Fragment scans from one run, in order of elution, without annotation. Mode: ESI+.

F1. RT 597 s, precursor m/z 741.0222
strong (>30%): 741.023 739.512 737.503 721.167 229.157 157.118 189.101 737.627 237.168 615.924 259.851 351.914 591.367 737.147 131.084 700.454 738.486 417.274 483.253 739.006 166.124 183.068

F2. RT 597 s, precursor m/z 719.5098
strong (>30%): 719.508 215.147 715.133 715.611 233.162 666.786 302.219 491.337 117.088 228.126 292.226 717.571 709.987 263.186 383.248 401.252
medium (5-30%): 118.099 679.654 306.208 583.389 411.260

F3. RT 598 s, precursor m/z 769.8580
strong (>30%): 769.857 767.777 767.530 768.287 768.032
medium (5-30%): 720.825 662.458 377.246 767.867 768.206 755.033 766.605 423.902 434.987 513.347 741.042 224.128 339.882 433.231 604.412 700.203 200.022

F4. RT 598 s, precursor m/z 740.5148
strong (>30%): 740.516 738.041
medium (5-30%): 738.534 736.844 736.500 737.622 738.366 738.607 173.075 681.442 736.662 150.092 95.087 709.477 737.170 443.224 616.051 678.901 735.874 737.519 721.460 720.571

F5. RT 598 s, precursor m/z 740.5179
strong (>30%): 740.521
medium (5-30%): 737.514 738.035 117.092 382.030 737.332 721.486 738.587 681.582 110.106 368.259 409.279 737.569 311.700 657.352 721.830 281.849 223.092 677.588 722.172 736.277 480.150

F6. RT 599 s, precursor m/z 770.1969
strong (>30%): 770.196 768.029 768.273
medium (5-30%): 767.776 768.536 767.535 763.732 195.146 767.729 732.556 186.128 311.217 710.809 527.352 365.997 670.090 699.466 108.088 511.360 593.374 659.442 764.281

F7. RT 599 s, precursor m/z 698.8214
strong (>30%): 696.479 696.984 467.309
medium (5-30%): 267.176 695.465 438.282 697.140 467.815 302.214 389.251 496.333 186.123 696.794 380.247 505.328 696.709 99.081 215.139 331.239 695.520 499.692 661.438

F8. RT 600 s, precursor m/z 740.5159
strong (>30%): 740.516
medium (5-30%): 738.061 175.130 737.554 738.553 737.498 687.435 724.790 193.091 99.090 307.952 738.847 430.347 385.216 704.046 736.538 186.121 477.786 723.193 612.412 737.161 738.202

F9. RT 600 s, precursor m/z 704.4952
strong (>30%): 702.515 175.134 704.485 701.564 380.750 680.633 702.143 702.716 391.309 87.043 325.886 537.245 215.148 101.101 364.251 157.124 345.247 666.986 279.207 496.331 571.716 285.853

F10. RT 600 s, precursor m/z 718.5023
strong (>30%): 718.502
medium (5-30%): 716.528 273.184 311.291 301.201 715.598 123.050 714.837 678.465 101.095 683.822 99.080 229.200 186.139 716.145 271.146 295.195 547.362 716.983 575.511 686.481 716.457

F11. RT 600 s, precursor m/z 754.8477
strong (>30%): 754.846
medium (5-30%): 751.526 752.757 753.181 685.444 101.096 752.617 264.183 400.159 294.104 299.879 302.717 368.211 718.504 734.097 291.216 711.216 751.593 247.822 495.831 186.124 437.260

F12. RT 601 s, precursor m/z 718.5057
strong (>30%): 718.508
medium (5-30%): 663.458 551.323 716.479 715.608 716.960 175.133 563.392 607.397 715.508 495.271 438.795 715.476 267.176 305.869 307.016 99.078 121.106 439.216 395.275 357.222 621.418

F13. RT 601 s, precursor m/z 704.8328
strong (>30%): 117.089 505.352 701.538 273.185 467.305 467.805 157.123 264.161 545.871 701.824 704.832 305.880 554.371 697.009 291.163 430.280 564.320 342.726 524.334 666.032 681.770 414.227

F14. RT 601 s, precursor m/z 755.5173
strong (>30%): 755.520 753.523
medium (5-30%): 390.304 710.961 117.091 752.470 752.568 176.123 719.831 719.010 753.601 197.085 253.097 273.186 398.404 753.765 251.084 251.132 431.956 710.481 174.085 276.096

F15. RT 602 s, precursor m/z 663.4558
strong (>30%): 663.459 495.264 439.203 551.333 607.387 383.147 496.270
medium (5-30%): 552.331 608.392 553.341 440.209 497.285 440.234 384.144 604.556 660.480 362.275 425.169 121.011 327.072 385.147 487.314

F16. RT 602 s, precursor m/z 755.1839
strong (>30%): 755.178
medium (5-30%): 99.081 692.471 709.488 751.531 389.279 753.280 199.099 193.083 518.844 693.208 87.040 187.146 752.519 311.299 687.447 752.998 165.054 186.127 351.201 752.216 241.830

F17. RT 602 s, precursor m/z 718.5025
strong (>30%): 718.508 495.264 716.021 551.324 663.451
medium (5-30%): 383.139 215.145 439.193 607.391 496.263 714.702 81.069 327.082 272.818 491.319 495.317 117.094 273.188 439.229 497.346 319.953 377.220

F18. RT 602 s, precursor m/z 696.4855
strong (>30%): 696.491
medium (5-30%): 438.285 186.128 247.830 206.139 325.215 693.491 244.168 467.317 525.341 694.017 496.836 693.446 362.933 101.100 409.251 694.254 253.288 390.264 99.078 163.072 267.177

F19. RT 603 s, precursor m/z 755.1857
strong (>30%): 755.181
medium (5-30%): 753.524 685.129 753.476 267.180 305.870 315.200 473.284 445.275 753.625 253.143 476.396 520.357 512.945 724.510 735.597 690.464 713.629 752.524 751.522 369.253 673.760

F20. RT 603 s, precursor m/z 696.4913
strong (>30%): 696.487 81.031 438.281
medium (5-30%): 380.240 496.831 447.292 583.390 273.190 186.127 267.182 117.091 693.482 694.004 247.829 409.264 197.116 694.509 286.859 446.297 525.846 563.377 694.441

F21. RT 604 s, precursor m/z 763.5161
strong (>30%): 101.072
medium (5-30%): 102.074 706.492 467.310 760.842 760.531 706.815 653.444 562.359 115.074 248.157 363.276 563.390 384.018 504.323 706.125 761.537 301.210 447.295 475.302 524.350 293.197

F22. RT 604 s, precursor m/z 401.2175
strong (>30%): 399.309 352.677
medium (5-30%): 353.676 353.178 278.085 125.026 280.075 187.009 345.185 262.041 150.958 389.718 105.003 388.709 224.011 399.042 232.040 119.954 163.996 166.882 117.956 192.143

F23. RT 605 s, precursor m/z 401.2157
strong (>30%): 399.307 352.676
medium (5-30%): 353.180 353.678 374.191 278.086 399.367 326.134 351.758 381.705
weak (<5%): 389.208 360.697 389.710 311.955 324.674

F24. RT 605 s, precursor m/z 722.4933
strong (>30%): 685.436 686.439
medium (5-30%): 663.455 720.823 664.453 551.329 495.268 607.395 439.198 719.003
weak (<5%): 719.515 383.141 608.398

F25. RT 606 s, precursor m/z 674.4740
strong (>30%): 674.472
medium (5-30%): 603.550 671.998 604.530 311.292 672.495 672.647 671.419 291.204 108.084 90.976
weak (<5%): 671.507 85.101 272.702 343.089 642.435 261.161 387.235 117.099 267.123 391.320 415.242

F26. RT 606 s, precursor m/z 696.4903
strong (>30%): 696.490
medium (5-30%): 694.456 380.255 247.843 175.140 267.173 267.858 99.082 693.562 525.326 244.167 694.960 293.211 518.405 525.362 363.902 239.094 438.300 554.883 653.697 447.276 458.789

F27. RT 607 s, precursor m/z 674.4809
strong (>30%): 674.476
medium (5-30%): 603.547 672.001 233.075 419.160 447.089 671.276 475.824 350.213 467.304 672.501 523.318 589.033 95.085 138.062 174.129 390.350 324.312 586.374 587.329 639.471 218.138

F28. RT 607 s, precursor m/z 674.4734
strong (>30%): 674.478
medium (5-30%): 672.463 670.807 197.076 670.711 672.949 603.932 401.308 439.207 490.317
weak (<5%): 313.289 164.087 279.106 283.117 533.925 358.878 370.225 626.882 303.221 388.237 611.966 655.431

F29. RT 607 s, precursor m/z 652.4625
strong (>30%): 652.465
medium (5-30%): 649.994 649.454 650.467 245.212 617.827 253.152 595.123 402.250 650.366 137.063 443.247 589.242 80.949 409.208 355.251 211.097 449.264 533.265 332.978 482.205 227.063

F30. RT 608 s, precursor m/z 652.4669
strong (>30%): 652.463
medium (5-30%): 649.438 311.298 650.479 649.974 649.379 323.303 639.454 564.819 649.570 95.087 475.087 489.296 650.317 184.886 249.070 461.301 576.543 549.115
weak (<5%): 80.944 649.100 649.765

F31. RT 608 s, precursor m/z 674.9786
strong (>30%): 674.977
medium (5-30%): 672.437 227.128 673.404 672.124 672.816 151.074 311.304 593.410 361.246 311.280 323.735 635.417 188.094 418.328 634.397 270.164 231.124 311.987 660.750 673.352 195.114

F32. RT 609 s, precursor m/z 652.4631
strong (>30%): 652.465
medium (5-30%): 650.448 649.982 649.445 265.051 311.298 131.080 261.107 365.167 298.194 328.279 449.266 267.084 123.039 649.325 283.267 320.857
weak (<5%): 264.267 323.232 411.368 371.276 435.475

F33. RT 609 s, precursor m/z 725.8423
strong (>30%): 685.437 686.435 663.457
medium (5-30%): 723.728 439.204 302.206 547.387 687.433 706.510 648.104 382.260 552.334 689.438 679.453 226.110 265.076 686.387 723.388 99.074 117.095 684.425 706.823

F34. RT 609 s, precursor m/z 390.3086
strong (>30%): 390.308
medium (5-30%): 388.218 291.150 300.944
weak (<5%): 212.864 329.212 317.175

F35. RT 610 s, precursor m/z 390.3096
strong (>30%): 390.308
medium (5-30%): 217.162 337.245 249.023
weak (<5%): 221.149 262.121 333.141 312.140 221.006 377.133 370.001 388.208 162.066 295.144 277.107 283.258 112.091 291.174

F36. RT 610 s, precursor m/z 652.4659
strong (>30%): 652.462
medium (5-30%): 650.468 649.977 649.451 161.020 429.949 541.375 558.028 311.298 265.986 321.212 461.301 324.301
weak (<5%): 195.086 436.286 257.125 466.147 193.045 607.137 619.878 268.065 391.292

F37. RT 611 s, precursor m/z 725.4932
strong (>30%): 725.499 685.441 686.443
medium (5-30%): 722.578 267.856 621.416 247.832 687.424 137.106 305.866 722.213 329.192 706.126 723.173 497.326 659.410 652.975 679.481 686.508 153.127 555.266 680.975

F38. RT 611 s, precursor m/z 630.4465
strong (>30%): 628.500 113.130 231.821 498.335 462.868 627.298 169.024 239.091 399.027 235.132 420.339 570.715 313.219 326.033 371.295 429.179 326.303 330.196 359.228 308.147 455.225 627.231

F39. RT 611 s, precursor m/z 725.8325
strong (>30%): 725.829 685.438
medium (5-30%): 686.438 723.500 723.751 380.237 664.451 179.125 706.715 723.848 690.194 473.979 551.343 724.225 722.233 563.377 389.247 75.042 685.496 709.476 723.306 724.163

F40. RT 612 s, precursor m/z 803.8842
strong (>30%): 803.885
medium (5-30%): 800.542 802.210 787.536 483.259 706.484 688.500 418.346 494.334 403.267 108.086 510.333 802.062 272.176 294.136 99.078 507.316 800.276 555.378 630.928 765.393 726.146

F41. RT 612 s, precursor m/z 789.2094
strong (>30%): 789.202
medium (5-30%): 124.089 619.491 197.082 787.619 786.650 620.428 355.903 371.241 397.297 787.233 590.388 786.512 168.114 502.272 531.299 684.469 691.474 747.753 385.232 738.859 752.992

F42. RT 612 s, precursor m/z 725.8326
strong (>30%): 725.833
medium (5-30%): 686.436 685.439 306.201 723.507 723.744 117.093 233.176 115.077 687.440 723.881 506.336 391.292 622.488 438.288 175.129
weak (<5%): 724.191 228.816 689.719 723.986 402.950 723.304

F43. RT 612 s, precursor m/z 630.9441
strong (>30%): 630.944
medium (5-30%): 627.503 289.896 613.695 628.416 629.373 508.664 627.960 203.074 421.262 629.307 224.093 559.340 628.325 87.043 121.063 559.295 111.035 311.300 462.243 503.986 447.300

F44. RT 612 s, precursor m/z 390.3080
strong (>30%): 390.310
weak (<5%): 223.107 168.968 191.108 197.067 370.937 386.807 181.949 388.271

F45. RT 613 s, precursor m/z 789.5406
strong (>30%): 789.547 787.556
medium (5-30%): 521.428 306.226 730.818 101.095 207.103 351.185 534.981 619.482 750.264 785.589 774.194 782.541 265.098 620.440 622.031 767.599 740.541 309.282 396.352 408.265

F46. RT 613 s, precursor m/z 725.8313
strong (>30%): 725.830
medium (5-30%): 685.438 686.445 723.489 723.983
weak (<5%): 724.161 409.271 723.852 463.285 117.093 690.610 418.349 722.162 233.169 719.045 512.020 700.692 351.922 448.945 709.988 167.122 177.120

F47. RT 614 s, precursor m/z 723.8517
strong (>30%): 685.437
medium (5-30%): 663.448 345.234 722.219 195.804 441.320 686.441 721.496 495.250 99.079 190.911 349.236 467.808 720.260 277.200 699.681 341.150 721.153 209.136 554.383 709.641 711.226

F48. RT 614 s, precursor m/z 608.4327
strong (>30%): 608.433
medium (5-30%): 605.410 606.606 606.427 282.268 278.923 496.029 351.217 605.481 468.003 183.054 335.238 213.124 83.054 217.103 240.916 162.127 566.204 604.829 310.308 357.071 171.103

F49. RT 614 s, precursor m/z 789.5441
strong (>30%): 789.542
medium (5-30%): 787.519 117.089 787.890 734.831 459.306 787.597 740.181 619.439 383.943 222.169 724.989 787.651 125.085 307.699 692.663 786.402 787.204 277.181 692.952 101.081 606.396

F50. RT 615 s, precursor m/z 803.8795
strong (>30%): 803.874
medium (5-30%): 802.236 801.548 801.665 156.093 175.125 707.224 349.221 633.470 221.111 293.209 137.058 285.267 538.313 261.141 712.496
weak (<5%): 195.063 211.087 428.300 732.695 115.075 547.366

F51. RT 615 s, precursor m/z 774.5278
strong (>30%): 774.529
medium (5-30%): 770.615 770.543 735.935 117.089 726.827 560.879 641.940 137.109 159.135 284.867 737.492 772.627 726.044 725.491 723.136 772.932 140.983 325.198 489.820 771.540 772.881

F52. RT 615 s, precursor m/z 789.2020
strong (>30%): 789.206
medium (5-30%): 663.453 216.144 325.203 787.222 288.690 391.246 708.467 420.239 411.278 723.988 787.322 108.083 189.021 474.925 664.421 728.580 524.843 641.433 783.180
weak (<5%): 239.157 381.868

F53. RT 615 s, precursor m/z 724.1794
strong (>30%): 685.432 686.444 418.317 702.924 282.279 165.054 714.551 345.229 633.840 473.118 137.110 721.489 389.243 613.429 706.759 238.118 325.119 380.242 467.214 721.157 369.215 195.103

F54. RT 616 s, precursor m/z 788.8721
strong (>30%): 788.869
medium (5-30%): 391.295 453.293 786.392 364.262 495.322 251.129 405.257 709.468 561.863 786.018 124.086 291.225 337.230 380.754 117.092 356.257 494.677 99.079 262.081 532.348 612.433

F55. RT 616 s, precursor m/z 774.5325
strong (>30%): 774.532
medium (5-30%): 772.868 770.525 770.624 725.500 771.445 253.853 740.149 772.546 117.088 771.619 574.885 359.241 741.174 81.029 771.191 244.167 358.246 614.056 276.179 335.162 569.377

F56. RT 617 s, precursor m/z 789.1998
strong (>30%): 789.211
medium (5-30%): 787.211 787.553 680.458 735.505 786.541 737.520 467.324 740.173 351.230 538.039 558.345 785.071 787.673 175.132 243.211 504.340
weak (<5%): 700.483 635.943 761.531 767.043 172.106

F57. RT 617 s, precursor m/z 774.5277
strong (>30%): 774.533
medium (5-30%): 771.595 772.875 137.112 340.896 770.588 295.151 305.873 307.169 603.391 392.230 424.897 658.549 725.829 553.538 411.298 115.959 568.525 215.153 453.281 489.158 510.329

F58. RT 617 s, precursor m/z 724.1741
strong (>30%): 685.438 438.280 722.488
medium (5-30%): 721.505 99.080 724.185 306.208 721.728 563.870 679.455 690.837 721.540 686.438 447.290 217.102 665.455 117.090 333.264 722.572 431.315 496.841 720.814

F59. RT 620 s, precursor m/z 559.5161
strong (>30%): 559.514
medium (5-30%): 557.291
weak (<5%): 282.301 101.072 557.325 557.380 193.125 221.111 557.253 557.435 217.103 250.985 323.116 531.282 95.046 178.124 267.171 281.278 222.977 158.963 133.978 291.152

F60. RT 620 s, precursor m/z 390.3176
strong (>30%): 148.081 117.960 357.204 217.104 355.227 123.044 309.964 333.207 191.025 251.126 190.970 132.990 218.101 280.942 167.182 267.070
